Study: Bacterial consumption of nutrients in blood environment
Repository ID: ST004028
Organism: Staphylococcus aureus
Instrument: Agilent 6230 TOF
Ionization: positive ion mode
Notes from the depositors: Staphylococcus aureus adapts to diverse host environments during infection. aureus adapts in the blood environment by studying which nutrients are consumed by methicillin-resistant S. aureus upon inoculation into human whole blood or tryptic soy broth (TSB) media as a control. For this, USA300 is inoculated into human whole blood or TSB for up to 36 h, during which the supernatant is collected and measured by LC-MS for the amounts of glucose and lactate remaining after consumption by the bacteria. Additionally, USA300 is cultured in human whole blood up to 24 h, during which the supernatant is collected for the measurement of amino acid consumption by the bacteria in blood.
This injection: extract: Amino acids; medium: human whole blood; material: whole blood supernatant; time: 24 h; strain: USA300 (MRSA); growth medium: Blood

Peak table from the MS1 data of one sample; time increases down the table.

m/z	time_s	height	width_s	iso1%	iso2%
307.132	823	8.2e3	14	-	-
193.155	823	7.0e3	39	-	-
249.109	824	1.2e4	39	-	-
263.173	824	8.6e3	11	-	-
213.145	824	8.3e3	33	-	-
199.129	824	8.1e3	13	-	-
323.044	824	7.8e3	100	-	-
127.069	825	2.5e4	32	-	-
115.081	825	8.7e3	55	-	-
246.124	826	8.7e3	9	-	-
219.060	826	6.5e3	5	-	-
399.306	826	6.3e3	30	-	-
322.185	828	1.5e4	7	-	-
236.101	828	1.0e4	10	-	-
113.049	828	7.9e3	73	-	-
395.409	829	8.8e3	10	-	-
127.032	830	2.5e4	32	-	-
222.114	830	1.0e4	14	-	-
445.297	830	9.7e3	18	-	-
431.390	830	7.3e3	11	-	-
349.312	830	6.8e3	11	-	-
266.155	831	8.6e3	5	-	-
459.311	831	6.6e3	15	-	-
268.252	832	8.1e3	14	-	-
276.083	832	6.5e3	35	-	-
380.339	832	6.5e3	25	-	-
311.151	833	1.8e4	149	-	-
84.996	833	1.0e4	29	-	-
56.975	833	1.0e4	88	-	-
170.077	833	8.5e3	36	-	-
279.143	834	1.2e4	12	-	-
323.163	834	6.9e3	6	-	-
144.117	835	1.1e4	9	-	-
351.177	835	7.2e3	14	-	-
151.627	836	1.9e4	25	-	-
147.018	836	6.8e3	9	-	-
241.109	837	3.3e4	64	-	-
254.237	837	2.3e4	17	-	-
295.209	837	1.8e4	88	-	-
255.225	837	1.5e4	27	-	-
